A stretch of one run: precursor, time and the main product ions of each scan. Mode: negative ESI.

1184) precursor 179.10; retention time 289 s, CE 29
mass/charge: 86.75,88.64,106.55,112.72,116.75,118.69,130.80,133.94,134.91,142.80,148.97,158.95,160.90,179.01
Height: 5,35,15,10,5,41,13,15,32,55,10,5,100,12

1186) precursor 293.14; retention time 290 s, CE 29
mass/charge: 193.07,193.99,221.03,236.07,237.20,249.06,250.18
Height: 23,2,36,100,2,16,2

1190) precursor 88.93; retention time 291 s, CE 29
mass/charge: 74.91,88.74
Height: 1,100

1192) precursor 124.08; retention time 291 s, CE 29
mass/charge: 59.68,61.74,79.08,79.77,90.68,96.93,104.01,104.97,108.13,109.09,123.88
Height: 4,50,17,29,25,9,1,7,4,1,100

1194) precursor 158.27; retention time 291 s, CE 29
mass/charge: 112.93,114.94,128.90,138.95,140.04,158.03
Height: 1,1,1,1,1,100

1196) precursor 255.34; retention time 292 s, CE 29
mass/charge: 171.86,193.23,196.96,209.09,210.26,211.05,212.15,223.07,225.14,236.08,237.16,238.21,249.17,255.16
Height: 10,6,16,13,9,32,14,14,6,22,50,12,12,100

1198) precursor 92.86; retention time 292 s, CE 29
mass/charge: 60.97,71.88,90.11,92.84
Height: 1,1,1,100

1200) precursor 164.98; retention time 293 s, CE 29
mass/charge: 86.77,92.86,99.91,100.87,101.93,120.97,132.89,133.94,135.85,136.77,146.95,148.32,149.01,165.04
Height: 26,52,25,42,24,42,89,22,23,66,54,23,100,50

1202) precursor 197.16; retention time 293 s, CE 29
mass/charge: 153.03,179.07,180.05
Height: 44,100,2

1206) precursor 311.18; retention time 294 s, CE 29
mass/charge: 171.02,172.09,173.20,201.10,202.12,211.11,230.29,248.21,267.08,274.17,275.35,291.18,292.18,293.19
Height: 11,12,1,6,7,9,1,2,1,7,1,1,34,100

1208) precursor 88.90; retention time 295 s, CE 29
mass/charge: 58.92,88.75
Height: 1,100

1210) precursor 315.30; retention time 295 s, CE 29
mass/charge: 170.11,185.99,252.18,255.21,257.74,271.28,275.04,286.47,287.32,294.40,296.26,297.28,299.29,315.05
Height: 6,9,5,4,5,7,8,5,6,28,100,20,6,7

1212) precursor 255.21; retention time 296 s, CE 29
mass/charge: 155.20,159.64,179.08,194.95,209.03,210.97,223.12,226.49,227.52,235.46,236.23,237.33,238.39,255.18
Height: 6,5,5,9,10,65,5,8,10,9,29,65,18,100

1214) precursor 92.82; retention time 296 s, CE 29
mass/charge: 60.96,92.84
Height: 1,100

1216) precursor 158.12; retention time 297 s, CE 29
mass/charge: 112.92,128.88,138.81,139.85,158.09
Height: 1,1,1,1,100

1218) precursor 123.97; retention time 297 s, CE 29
mass/charge: 61.72,79.12,79.76,90.90,96.82,107.93,123.84
Height: 40,8,22,22,6,2,100

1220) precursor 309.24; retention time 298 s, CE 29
mass/charge: 137.05,154.98,170.99,193.00,201.07,211.17,247.23,248.16,265.22,273.19,280.21,281.07,291.21,292.24
Height: 3,4,19,5,6,3,37,6,12,7,8,13,100,11

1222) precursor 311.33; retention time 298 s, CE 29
mass/charge: 170.95,171.97,183.00,185.09,200.95,223.11,235.19,248.14,266.37,275.15,276.17,292.21,293.22,294.32
Height: 45,8,6,4,23,19,7,9,4,23,4,54,100,16

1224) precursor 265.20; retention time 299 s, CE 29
mass/charge: 96.86,142.94,148.97,156.94,203.11,221.18,247.08,248.23
Height: 3,26,3,2,4,2,100,2

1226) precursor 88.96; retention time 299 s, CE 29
mass/charge: 70.92,88.74
Height: 1,100

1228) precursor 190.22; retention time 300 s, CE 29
mass/charge: 189.47,190.19
Height: 15,100

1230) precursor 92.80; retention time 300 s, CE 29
mass/charge: 91.76,92.77
Height: 9,100

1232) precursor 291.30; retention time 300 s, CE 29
mass/charge: 165.03,166.07,247.20,248.29,273.19,274.25
Height: 32,4,30,5,100,18

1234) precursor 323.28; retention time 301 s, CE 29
mass/charge: 305.20,306.31
Height: 100,6

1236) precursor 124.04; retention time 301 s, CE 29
mass/charge: 61.63,79.16,79.87,90.70,92.88,95.01,96.79,104.80,107.01,108.99,123.94
Height: 27,8,20,28,2,2,7,4,2,1,100

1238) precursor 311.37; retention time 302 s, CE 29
mass/charge: 155.08,171.02,172.02,183.01,185.09,201.02,202.10,212.99,269.21,275.14,276.15,292.34,293.22,294.22
Height: 6,100,11,7,10,53,6,9,8,41,11,46,86,19

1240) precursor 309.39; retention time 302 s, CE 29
mass/charge: 114.79,136.97,153.05,154.91,171.02,193.13,208.99,247.25,251.12,263.11,265.12,266.01,291.21,292.15
Height: 3,2,2,12,15,10,4,2,4,3,6,1,100,16

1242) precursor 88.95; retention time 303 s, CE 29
mass/charge: 75.00,88.77
Height: 1,100

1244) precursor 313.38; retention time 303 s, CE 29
mass/charge: 170.99,172.07,183.15,184.05,195.10,201.07,201.97,213.13,276.19,277.08,293.42,294.23,295.25,296.26
Height: 16,17,49,7,10,10,11,4,13,15,5,34,100,21

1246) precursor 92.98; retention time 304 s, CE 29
mass/charge: 72.88,89.98,92.72
Height: 1,1,100

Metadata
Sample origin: Nicotiana tabacum
Method: LC-MS negative ion mode, Thermo LTQ
Strain: White Burley
Material: leaf
Data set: M-CMV infected Nicotiana tabacum
